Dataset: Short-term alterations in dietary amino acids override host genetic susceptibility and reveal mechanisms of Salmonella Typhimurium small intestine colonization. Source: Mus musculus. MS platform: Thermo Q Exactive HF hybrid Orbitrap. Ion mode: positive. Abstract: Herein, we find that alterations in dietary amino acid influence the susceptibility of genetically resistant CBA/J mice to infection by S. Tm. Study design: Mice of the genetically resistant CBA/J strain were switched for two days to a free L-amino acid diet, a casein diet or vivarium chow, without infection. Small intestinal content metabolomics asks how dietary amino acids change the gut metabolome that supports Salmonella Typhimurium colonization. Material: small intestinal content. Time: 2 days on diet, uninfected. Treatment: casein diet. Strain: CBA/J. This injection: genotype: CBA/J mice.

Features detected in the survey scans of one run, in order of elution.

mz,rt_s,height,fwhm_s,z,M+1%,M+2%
374.2144,600,5.2e5,6,1,17,-
254.6530,601,4.4e5,10,2,25,-
205.1183,601,8.6e5,3,1,9,-
405.1978,601,7.7e5,6,1,19,-
491.2821,602,4.6e5,5,1,24,-
118.0861,602,8.7e5,3,-,-,-
563.7960,602,5.0e5,5,2,58,-
74.0964,603,3.6e6,2,-,-,-
305.1818,603,2.1e6,7,1,13,-
757.3854,604,5.8e5,5,2,72,-
488.2574,604,9.6e5,4,-,-,-
337.1715,604,8.0e5,19,1,14,-
487.2146,605,1.1e6,6,-,-,-
390.1981,605,6.5e5,10,1,18,18
371.1672,605,4.5e5,8,1,16,-
377.2030,605,1.7e6,6,1,16,-
290.1458,605,3.7e6,6,1,10,1
388.2917,605,2.0e6,6,-,-,-
351.1641,605,7.7e5,5,-,-,-
701.3210,605,4.8e5,5,1,28,-
194.6497,606,8.6e5,5,2,20,-
74.0964,606,3.4e6,3,-,-,-
276.1746,606,1.5e6,8,-,-,-
118.0862,606,8.2e5,1,-,-,-
401.0608,607,1.9e6,5,1,11,4
341.1567,607,1.8e6,6,1,15,-
333.1767,607,1.4e6,13,-,-,-
74.0964,608,3.4e6,1,-,-,-
335.6794,608,5.5e5,5,1,7,-
676.3258,608,4.5e5,4,-,-,-
360.1764,609,1.2e6,5,-,-,-
347.1673,609,7.1e5,5,1,13,-
271.1036,609,5.6e5,5,-,-,-
797.8270,609,5.2e5,5,2,66,-
408.2339,609,4.1e5,14,-,-,-
344.1564,609,5.5e5,7,1,13,-
262.1398,610,2.8e6,6,1,11,1
74.0964,611,3.4e6,3,-,-,-
118.0862,611,9.0e5,4,-,-,-
372.1513,611,4.2e5,11,-,-,-
404.2139,611,1.4e6,5,1,17,-
300.1302,611,4.9e5,8,-,-,-
389.2141,612,1.2e6,5,1,17,-
336.2134,613,4.8e5,5,-,-,-
391.1935,614,4.2e5,7,1,16,-
497.7694,614,8.8e5,6,2,46,-
289.1619,615,2.4e6,5,-,-,-
332.1927,615,1.4e6,5,1,14,-
377.1666,616,5.7e5,5,-,-,-
604.3049,616,7.4e5,5,1,25,-
118.0862,617,8.7e5,5,-,-,-
74.0964,617,3.6e6,4,-,-,-
363.1873,618,1.6e6,8,1,17,-
447.2198,618,8.0e5,5,1,16,-
308.1816,618,1.4e6,10,-,-,-
418.2044,618,1.4e6,5,-,-,-
279.6772,618,1.2e6,6,1,3,-
390.1982,618,9.2e5,11,-,-,-
319.1612,619,1.4e6,6,1,13,-
572.2423,619,1.1e6,6,-,-,-
74.0964,620,3.3e6,3,-,-,-
291.1662,620,1.9e6,4,1,13,-
331.1474,620,8.4e5,6,1,16,-
335.1923,621,8.2e5,4,1,17,-
475.2260,621,6.8e5,4,1,18,-
175.1191,621,2.3e6,21,-,-,-
156.0769,621,9.6e5,3,-,-,-
748.2929,621,7.8e5,5,2,70,-
310.1633,621,4.5e5,2,-,-,-
480.2929,621,4.5e5,2,1,22,-
309.1550,621,4.6e5,8,-,-,-
371.1673,622,7.5e5,4,1,15,-
310.1633,622,4.4e5,2,-,-,-
846.3082,622,1.2e6,7,1,33,12
362.2032,623,1.1e6,7,1,17,-
118.0862,623,9.2e5,7,-,-,-
318.1771,623,8.5e5,7,1,14,-
118.0862,625,9.2e5,3,-,-,-
184.0735,625,8.1e5,5,-,-,-
464.7355,625,5.4e5,6,1,15,-
74.0965,625,3.1e6,1,-,-,-
116.0705,625,4.5e5,51,1,7,-
151.0353,626,4.2e5,9,-,-,-
429.1728,627,8.2e5,3,1,20,-
110.0086,628,2.1e6,1,-,-,-
128.0192,628,6.8e5,1,-,-,-
349.1716,628,4.3e5,5,1,16,-
406.1932,628,6.2e5,4,1,22,-
155.0302,628,8.0e5,1,-,-,-
380.2026,628,6.8e5,4,1,11,-
291.1662,628,5.0e5,4,1,16,-
332.1927,628,6.1e5,5,1,17,-
112.0061,629,9.6e5,1,-,-,-
310.1633,629,7.4e5,2,-,-,-
381.2003,629,5.3e5,5,2,40,-
202.9972,629,1.1e6,3,1,6,9
310.1632,630,6.3e5,3,-,-,-
74.0964,630,3.3e6,6,-,-,-
169.0459,630,1.9e6,2,-,-,-
82.5376,630,7.9e5,2,-,-,-
